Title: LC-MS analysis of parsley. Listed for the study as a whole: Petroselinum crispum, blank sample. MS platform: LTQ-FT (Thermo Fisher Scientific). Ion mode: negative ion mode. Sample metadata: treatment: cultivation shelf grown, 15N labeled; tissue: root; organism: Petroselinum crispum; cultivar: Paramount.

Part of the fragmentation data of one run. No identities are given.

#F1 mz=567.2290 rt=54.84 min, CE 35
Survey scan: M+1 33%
WEAK, <8% at m/z 505.359,489.243,493.299,398.276,314.285,371.303,549.223,385.160,471.372,386.141.
MEDIUM, 8-33% at m/z 537.392,369.283.
STRONG, >33% at m/z 523.260.

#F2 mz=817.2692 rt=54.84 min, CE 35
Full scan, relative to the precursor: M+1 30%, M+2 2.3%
WEAK, <8% at m/z 781.294,510.277,544.255,508.332,782.332,379.233,746.356,525.233,669.153,447.205,421.239,687.420,766.496,475.284,490.264.
MEDIUM, 8-33% at m/z 543.318,542.150,491.223,745.227.
STRONG, >33% at m/z 799.320,800.308,509.220.

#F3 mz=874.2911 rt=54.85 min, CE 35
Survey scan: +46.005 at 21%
MEDIUM, 8-33% at m/z 566.399,567.340,581.357,829.502,830.354,307.148,275.193,843.147,838.350,833.023,811.304,743.476,745.183,545.388.
STRONG, >33% at m/z 856.284,598.303,744.283,599.313,597.150,855.455,291.291,306.135.

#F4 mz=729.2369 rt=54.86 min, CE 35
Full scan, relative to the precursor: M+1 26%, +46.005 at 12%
WEAK, <8% at m/z 533.236,522.818,386.866,683.176,563.455,375.346,693.213,479.516,560.707,524.504,565.636.
MEDIUM, 8-33% at m/z 643.068,545.288,711.293,453.155,699.332,684.682,601.358,706.857.
STRONG, >33% at m/z 685.328,475.292,667.269.

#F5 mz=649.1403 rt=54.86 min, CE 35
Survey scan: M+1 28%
MEDIUM, 8-33% at m/z 605.446,631.673,604.459,458.342,603.653,570.487,632.661,399.058,560.314,311.163,638.068,309.207,417.473,217.918,569.522,337.229,387.433,547.763,473.577,529.448,563.442.
STRONG, >33% at m/z 606.314.

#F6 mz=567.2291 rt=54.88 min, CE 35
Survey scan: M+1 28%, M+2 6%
WEAK, <8% at m/z 489.384,505.320,537.393,369.245.
STRONG, >33% at m/z 523.281.

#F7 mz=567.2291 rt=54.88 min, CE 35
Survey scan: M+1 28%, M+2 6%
WEAK, <8% at m/z 506.422,472.073,490.359,494.326,521.901,537.736,538.386,399.153.
MEDIUM, 8-33% at m/z 523.576.
STRONG, >33% at m/z 524.282.

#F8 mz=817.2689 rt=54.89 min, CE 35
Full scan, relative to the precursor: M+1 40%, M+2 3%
WEAK, <8% at m/z 781.298,745.268,508.386,510.304,746.303,525.322,541.284,782.277,581.290,544.301,524.190,783.232,490.098,379.127.
MEDIUM, 8-33% at m/z 543.219,491.210,542.229.
STRONG, >33% at m/z 799.306,800.417,509.230.

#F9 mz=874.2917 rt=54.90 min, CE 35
MEDIUM, 8-33% at m/z 291.260,566.195,843.256,597.150,830.261,274.075,745.381,567.372,844.528,306.057,829.417,275.267,737.106,288.726,726.503,580.180.
STRONG, >33% at m/z 598.200,599.317,855.593,744.287,856.477,307.107.

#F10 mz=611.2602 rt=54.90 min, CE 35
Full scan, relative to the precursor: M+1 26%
WEAK, <8% at m/z 437.306,566.678,393.330,255.138,558.989,521.525,581.429,273.311,479.292,567.491,563.294,583.280,466.314,550.411,237.265,399.360,276.291,547.547.
MEDIUM, 8-33% at m/z 531.211,553.306.
STRONG, >33% at m/z 533.242,593.170.

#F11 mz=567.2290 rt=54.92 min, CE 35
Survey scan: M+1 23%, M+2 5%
WEAK, <8% at m/z 489.325,505.250,471.365.
STRONG, >33% at m/z 523.268.

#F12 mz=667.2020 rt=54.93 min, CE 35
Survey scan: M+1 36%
WEAK, <8% at m/z 292.177,327.201,639.515,341.146,307.231,308.144,296.166,623.290,310.130,295.281,624.270.
MEDIUM, 8-33% at m/z 325.275,621.151,323.150,517.401,322.098,219.018.
STRONG, >33% at m/z 637.359,311.145,337.224,649.329,355.246.

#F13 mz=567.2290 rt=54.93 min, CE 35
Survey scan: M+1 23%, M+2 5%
WEAK, <8% at m/z 506.209,490.319,537.370.
STRONG, >33% at m/z 524.292,523.428.

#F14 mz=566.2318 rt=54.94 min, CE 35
WEAK, <8% at m/z 537.383,310.326,504.217,488.106,272.005,269.841,386.323.
MEDIUM, 8-33% at m/z 547.755,370.120,524.313,470.443,518.033,369.339,316.301,314.889,473.887,236.024,391.363,271.235.
STRONG, >33% at m/z 522.315,536.346,492.219.

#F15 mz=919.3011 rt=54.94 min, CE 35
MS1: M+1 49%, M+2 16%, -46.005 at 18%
MEDIUM, 8-33% at m/z 445.291,879.550,736.552,882.411,870.669,690.619,743.510,875.289,540.314,430.888,883.348,691.554,829.868,887.364,899.584,873.565,857.250,722.702,649.383.
STRONG, >33% at m/z 900.458,901.479,889.319.

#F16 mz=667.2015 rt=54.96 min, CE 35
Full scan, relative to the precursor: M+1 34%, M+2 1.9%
WEAK, <8% at m/z 341.063,639.353,310.219,296.157,327.185,295.165,623.382,306.224,279.249.
MEDIUM, 8-33% at m/z 323.110,325.208,322.154,219.002,517.277,307.157,292.230.
STRONG, >33% at m/z 637.253,337.242,311.144,649.281,621.157,355.240.

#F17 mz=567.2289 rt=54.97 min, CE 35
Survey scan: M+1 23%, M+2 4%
WEAK, <8% at m/z 490.383,506.228,472.378,489.310,399.232.
STRONG, >33% at m/z 524.339,523.331.

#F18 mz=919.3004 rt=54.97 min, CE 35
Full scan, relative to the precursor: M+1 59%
MEDIUM, 8-33% at m/z 539.390,541.358,690.465,691.467,873.283,875.865,540.406,722.020,776.505,735.612,584.518,817.659,719.795,608.321,689.606,507.287.
STRONG, >33% at m/z 901.011,875.170,545.297,547.195,858.521,889.454.

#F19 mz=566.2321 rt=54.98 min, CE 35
WEAK, <8% at m/z 459.447,312.291,469.509.
MEDIUM, 8-33% at m/z 548.683,370.257,270.044,271.243,386.269,462.084,520.608,316.349,445.360,294.128,384.881,474.415,269.159,272.260,504.273.
STRONG, >33% at m/z 522.355,536.295,369.131,315.201.

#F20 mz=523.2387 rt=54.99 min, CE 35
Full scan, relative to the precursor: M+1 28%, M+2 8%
WEAK, <8% at m/z 445.378,477.341,296.292,320.398,491.211,500.925,229.154,447.209,259.116.
MEDIUM, 8-33% at m/z 471.396,505.273,364.254.
STRONG, >33% at m/z 489.350,398.257.

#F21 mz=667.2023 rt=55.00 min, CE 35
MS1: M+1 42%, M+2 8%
WEAK, <8% at m/z 341.158,623.257,327.268,639.440,296.111,306.093,292.217,279.090,308.277,624.135.
MEDIUM, 8-33% at m/z 355.217,325.118,323.205,517.222,322.156,307.029,219.171.
STRONG, >33% at m/z 637.293,337.246,311.125,621.274,649.232.

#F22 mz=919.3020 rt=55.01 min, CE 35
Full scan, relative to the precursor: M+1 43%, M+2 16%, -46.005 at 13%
MEDIUM, 8-33% at m/z 743.618,561.245,722.655,871.182,540.516,831.240,691.408,723.456,776.500,889.015,815.551,667.279,545.386,465.458,874.662,519.426.
STRONG, >33% at m/z 900.629,875.402,901.487,563.408,690.571,721.897.

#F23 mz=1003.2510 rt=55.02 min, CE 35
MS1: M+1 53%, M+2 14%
MEDIUM, 8-33% at m/z 351.102,855.268,396.438,973.429,711.240,917.978,958.721,643.639,953.311,309.079,939.941,823.275,911.110,921.520.
STRONG, >33% at m/z 985.380,710.440,620.397,980.910,546.419,907.609,857.139,956.751.

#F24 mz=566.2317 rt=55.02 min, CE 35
WEAK, <8% at m/z 199.080,270.100,386.385,479.415,356.368,432.171,416.024,275.247,225.116,271.001,314.997,492.200,469.454,480.401.
MEDIUM, 8-33% at m/z 536.377,548.524,504.323,370.241,272.201,341.734,268.995.
STRONG, >33% at m/z 522.300.

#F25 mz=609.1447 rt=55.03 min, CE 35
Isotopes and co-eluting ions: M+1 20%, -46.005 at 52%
MEDIUM, 8-33% at m/z 409.353,365.251,590.402,561.253,415.035,481.299,374.910,491.453,564.042,476.235.
STRONG, >33% at m/z 513.275,565.489,591.621,446.793,563.431,465.480,523.500,337.660,269.210,433.323,549.308,373.412.

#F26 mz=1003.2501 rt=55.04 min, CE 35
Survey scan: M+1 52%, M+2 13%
MEDIUM, 8-33% at m/z 765.841,331.087,987.451,921.774,951.316,768.382,985.510,491.450,843.719,693.395,914.141,872.578,938.558,750.367,980.589,970.819,917.829,953.224.
STRONG, >33% at m/z 958.337,959.498,956.630,873.579.

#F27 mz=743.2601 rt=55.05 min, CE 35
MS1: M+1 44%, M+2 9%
WEAK, <8% at m/z 310.013,684.076,545.411,549.912,452.764,566.686,257.028,682.297,276.102,564.672,292.120,646.329,389.016.
MEDIUM, 8-33% at m/z 567.495,708.404,696.241,700.357,546.384,275.158,309.182.
STRONG, >33% at m/z 568.371,726.131.

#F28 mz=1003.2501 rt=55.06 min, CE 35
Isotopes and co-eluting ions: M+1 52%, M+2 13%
MEDIUM, 8-33% at m/z 631.175,407.431,824.564,537.473,911.391,529.281,802.801,635.344.
STRONG, >33% at m/z 873.347,539.076,960.428,985.467,726.942,449.301,889.572,855.348,983.810,887.473,986.330,624.303,959.530,547.104.

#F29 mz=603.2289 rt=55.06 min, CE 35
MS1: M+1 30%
WEAK, <8% at m/z 258.324,561.649,497.176,457.105,545.390,293.224,310.001,571.795,255.110,308.147,323.353,461.095,509.190,263.043,276.272,343.106.
MEDIUM, 8-33% at m/z 585.210,309.135,560.444,475.333,275.201.
STRONG, >33% at m/z 557.174.

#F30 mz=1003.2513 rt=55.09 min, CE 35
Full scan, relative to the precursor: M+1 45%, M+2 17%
MEDIUM, 8-33% at m/z 914.219,917.434,969.126,873.423,872.591,921.759,319.163,619.092,533.213,954.077,910.929,911.738,725.238,435.968.
STRONG, >33% at m/z 958.766,922.841,580.441,807.484,959.636,960.748,370.804,843.201.

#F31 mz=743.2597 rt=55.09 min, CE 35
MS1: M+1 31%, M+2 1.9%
WEAK, <8% at m/z 309.184,700.488,276.218,310.295,644.320,699.860,545.337,257.073,626.233,308.182,682.264,546.335.
MEDIUM, 8-33% at m/z 708.264,696.269,275.099.
STRONG, >33% at m/z 568.241,567.455,726.141.

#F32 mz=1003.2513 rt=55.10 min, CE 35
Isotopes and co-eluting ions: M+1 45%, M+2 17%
WEAK, <8% at m/z 763.342,857.232,951.392,815.323,911.455.
MEDIUM, 8-33% at m/z 806.064,905.902,985.440,973.490,837.271,855.044,960.598,563.491,872.880,865.429,826.189,676.253,617.562,961.715,711.225.
STRONG, >33% at m/z 959.482,926.559.

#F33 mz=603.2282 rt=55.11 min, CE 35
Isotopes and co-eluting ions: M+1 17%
WEAK, <8% at m/z 487.328,514.707,429.269,551.393,381.274,560.017,594.618,416.962,506.309,577.302.
MEDIUM, 8-33% at m/z 568.011,567.313,309.199,585.176,559.324,427.237,522.996,293.139,443.389,255.062,457.249.
STRONG, >33% at m/z 557.260.

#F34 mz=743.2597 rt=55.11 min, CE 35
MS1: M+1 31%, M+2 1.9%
WEAK, <8% at m/z 727.290,309.231,563.262,701.386,696.380,700.449,709.320,697.450,275.198,625.232,310.162.
MEDIUM, 8-33% at m/z 726.284,569.259,475.328,567.191,708.174.
STRONG, >33% at m/z 545.329,269.179,568.251.

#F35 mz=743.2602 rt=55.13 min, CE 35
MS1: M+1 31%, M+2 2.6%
WEAK, <8% at m/z 699.269,257.017,724.718,545.376,643.392,291.195,706.664,681.366,682.983,663.319,387.188.
MEDIUM, 8-33% at m/z 725.370,707.287,695.460,566.666,275.147,309.155.
STRONG, >33% at m/z 567.280.

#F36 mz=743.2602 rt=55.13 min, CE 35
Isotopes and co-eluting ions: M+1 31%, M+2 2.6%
WEAK, <8% at m/z 545.314,257.134,700.291,644.219,310.124,625.358,699.138,643.137,546.370,276.157,683.958,646.302.
MEDIUM, 8-33% at m/z 726.301,708.306,696.447,725.385,695.341,275.193,309.101,707.164.
STRONG, >33% at m/z 568.216,567.221.

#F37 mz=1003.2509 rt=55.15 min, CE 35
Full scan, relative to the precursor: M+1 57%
MEDIUM, 8-33% at m/z 497.452,702.356,942.699,981.417,810.427,485.278,743.472,986.609,822.567,928.435,509.681,934.512,968.269,873.434,563.340,969.439,859.346,631.573.
STRONG, >33% at m/z 985.815,959.357,800.862,711.331.

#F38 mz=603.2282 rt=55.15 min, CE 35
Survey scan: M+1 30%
WEAK, <8% at m/z 561.550,510.495,571.899,273.217,451.232,359.390,545.390,405.355,389.120.
MEDIUM, 8-33% at m/z 585.393,361.298,556.720,255.023,559.298,543.169,475.479,536.112,326.184,567.289,457.180,293.261.
STRONG, >33% at m/z 557.324.

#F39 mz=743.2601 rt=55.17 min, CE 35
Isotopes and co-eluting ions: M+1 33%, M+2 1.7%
WEAK, <8% at m/z 699.382,643.396,257.058,545.264,291.227.
MEDIUM, 8-33% at m/z 707.224,725.205,695.304,309.106,275.215.
STRONG, >33% at m/z 567.163.

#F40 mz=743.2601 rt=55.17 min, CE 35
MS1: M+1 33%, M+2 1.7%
WEAK, <8% at m/z 563.337,567.292,726.164,727.246,569.283,708.270,696.405,701.350,309.209.
MEDIUM, 8-33% at m/z 568.248,475.339.
STRONG, >33% at m/z 545.212,269.174.

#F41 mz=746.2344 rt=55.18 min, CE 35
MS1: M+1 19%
WEAK, <8% at m/z 476.330,563.357,564.398,570.251,728.380,702.392,432.167,626.343,727.517.
MEDIUM, 8-33% at m/z 270.179,475.349.
STRONG, >33% at m/z 546.243,545.241,269.107.

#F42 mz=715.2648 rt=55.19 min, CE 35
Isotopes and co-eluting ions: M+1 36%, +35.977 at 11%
WEAK, <8% at m/z 291.121,653.415,584.339,670.295,652.350.
MEDIUM, 8-33% at m/z 697.280,405.311,671.295,696.407,308.110,257.098,275.034,439.178.
STRONG, >33% at m/z 309.094.

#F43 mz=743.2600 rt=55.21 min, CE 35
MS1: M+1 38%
WEAK, <8% at m/z 699.234,257.147,545.360,724.208,643.321,625.298,291.187,683.254,694.641.
MEDIUM, 8-33% at m/z 707.141,725.201,695.401,566.516,275.111,309.090.
STRONG, >33% at m/z 567.245.

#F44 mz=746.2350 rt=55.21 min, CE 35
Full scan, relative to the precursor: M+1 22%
WEAK, <8% at m/z 563.303,476.391,564.407,626.253,728.166.
MEDIUM, 8-33% at m/z 475.277,270.182.
STRONG, >33% at m/z 545.229,546.228,269.060.

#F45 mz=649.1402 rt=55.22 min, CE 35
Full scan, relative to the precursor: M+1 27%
WEAK, <8% at m/z 626.816,417.257,459.366,603.539,588.342,497.252,458.315,605.983,595.625,391.356,561.231,437.158,401.343,468.516,415.197,299.201,602.884,631.700,613.145.
MEDIUM, 8-33% at m/z 487.431,631.058.
STRONG, >33% at m/z 605.262.

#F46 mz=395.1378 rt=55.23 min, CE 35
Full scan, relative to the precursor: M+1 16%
WEAK, <8% at m/z 259.166,211.118.
MEDIUM, 8-33% at m/z 238.990.
STRONG, >33% at m/z 256.977,241.061.

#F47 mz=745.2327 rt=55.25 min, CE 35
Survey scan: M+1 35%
WEAK, <8% at m/z 564.270,563.288,626.359,431.440,432.380.
MEDIUM, 8-33% at m/z 270.071,475.265,476.343.
STRONG, >33% at m/z 546.317,545.227,269.064.

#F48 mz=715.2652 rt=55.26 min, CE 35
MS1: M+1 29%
WEAK, <8% at m/z 257.026,671.340,291.175,584.397,439.248,653.303,670.259,310.226,583.682,438.325.
MEDIUM, 8-33% at m/z 696.385,308.308,405.304,697.373,275.170.
STRONG, >33% at m/z 309.204.

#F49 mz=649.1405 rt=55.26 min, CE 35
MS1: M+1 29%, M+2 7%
WEAK, <8% at m/z 617.195,390.082,602.475,473.258,631.405,294.289,569.371,317.282,399.361,603.258,607.388,630.745,513.620.
MEDIUM, 8-33% at m/z 604.476,487.587,486.962.
STRONG, >33% at m/z 605.297.

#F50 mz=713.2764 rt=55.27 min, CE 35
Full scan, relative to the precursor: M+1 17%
WEAK, <8% at m/z 275.002,669.439,582.340,213.120,666.781,619.194,677.110,436.460,438.416,651.198,584.633,402.731.
MEDIUM, 8-33% at m/z 583.358,437.219,694.305,403.331,257.137,291.180,308.137.
STRONG, >33% at m/z 695.310,309.086.

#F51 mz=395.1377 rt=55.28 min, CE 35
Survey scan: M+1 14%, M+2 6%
WEAK, <8% at m/z 259.121,211.005.
STRONG, >33% at m/z 256.994,240.982,239.087.

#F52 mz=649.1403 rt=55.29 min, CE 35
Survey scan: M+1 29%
WEAK, <8% at m/z 631.113,555.282,603.497,313.180,602.582.
MEDIUM, 8-33% at m/z 487.299.
STRONG, >33% at m/z 605.191.

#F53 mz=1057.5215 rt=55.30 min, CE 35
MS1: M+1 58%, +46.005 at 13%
WEAK, <8% at m/z 907.241,595.533.
MEDIUM, 8-33% at m/z 523.534,745.477,757.467.
STRONG, >33% at m/z 701.609.

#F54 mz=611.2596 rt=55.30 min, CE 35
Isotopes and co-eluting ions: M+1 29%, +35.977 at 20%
WEAK, <8% at m/z 592.557,567.076,281.235,273.284,223.066,507.346,505.349.
STRONG, >33% at m/z 533.251,593.171,531.290.

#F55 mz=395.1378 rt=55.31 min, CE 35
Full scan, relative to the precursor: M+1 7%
WEAK, <8% at m/z 259.126.
MEDIUM, 8-33% at m/z 239.057.
STRONG, >33% at m/z 256.980,241.047.

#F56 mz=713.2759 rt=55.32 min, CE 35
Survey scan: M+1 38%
WEAK, <8% at m/z 651.388,359.297,690.919,245.281,627.518,214.872,525.642,347.656,619.285,436.490,653.157.
MEDIUM, 8-33% at m/z 583.322,403.249,437.333,694.407,291.077,257.216,275.233,669.391,308.164.
STRONG, >33% at m/z 695.460,309.223.

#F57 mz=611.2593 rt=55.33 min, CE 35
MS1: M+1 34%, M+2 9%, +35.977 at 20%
WEAK, <8% at m/z 567.454,565.358,490.340,591.808,549.555,417.229,491.416,583.158,553.507,257.278,449.279,566.466,272.973,436.202,328.078,369.023,386.343,499.434.
MEDIUM, 8-33% at m/z 531.320,457.401.
STRONG, >33% at m/z 533.146,593.087.

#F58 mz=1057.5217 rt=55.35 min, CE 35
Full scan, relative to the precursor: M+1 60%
WEAK, <8% at m/z 907.544,595.310,895.468,1039.182.
MEDIUM, 8-33% at m/z 745.509,523.506,757.387.
STRONG, >33% at m/z 701.536.

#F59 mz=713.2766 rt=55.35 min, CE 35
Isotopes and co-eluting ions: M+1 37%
WEAK, <8% at m/z 694.223,501.360,551.053,359.289,308.081,677.430,514.448,619.345,373.449,667.352,402.011,691.178,668.602.
MEDIUM, 8-33% at m/z 291.001,583.410,582.777,257.068,437.428,275.204.
STRONG, >33% at m/z 695.350,309.182,403.350.

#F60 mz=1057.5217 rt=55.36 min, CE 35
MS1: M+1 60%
WEAK, <8% at m/z 596.314,1025.679,595.342,907.575,566.329,1012.324,744.468.
MEDIUM, 8-33% at m/z 746.504,524.509,523.575,745.540,758.509,908.546,757.637.
STRONG, >33% at m/z 702.641,701.499.

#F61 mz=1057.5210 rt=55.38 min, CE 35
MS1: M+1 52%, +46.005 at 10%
WEAK, <8% at m/z 907.178,595.482,907.848,1013.456,851.665.
MEDIUM, 8-33% at m/z 523.455,745.451,757.488.
STRONG, >33% at m/z 701.517.

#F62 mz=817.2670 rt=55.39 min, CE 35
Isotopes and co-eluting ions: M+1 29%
WEAK, <8% at m/z 781.319,508.209,687.047,447.216,745.414,465.185,421.323,755.144,541.264,473.257,765.415,721.584,770.517,457.233.
MEDIUM, 8-33% at m/z 491.275,543.198,773.297,783.456,379.314,798.149.
STRONG, >33% at m/z 799.337,509.283.

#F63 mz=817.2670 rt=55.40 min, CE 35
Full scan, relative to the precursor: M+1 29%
WEAK, <8% at m/z 311.144,525.275,379.150,785.397,413.337,490.279,783.386,689.175,257.110,510.398,508.245,637.453,308.886,473.143.
MEDIUM, 8-33% at m/z 491.253,509.216,542.174,800.390,489.238,683.410.
STRONG, >33% at m/z 543.295,801.251.
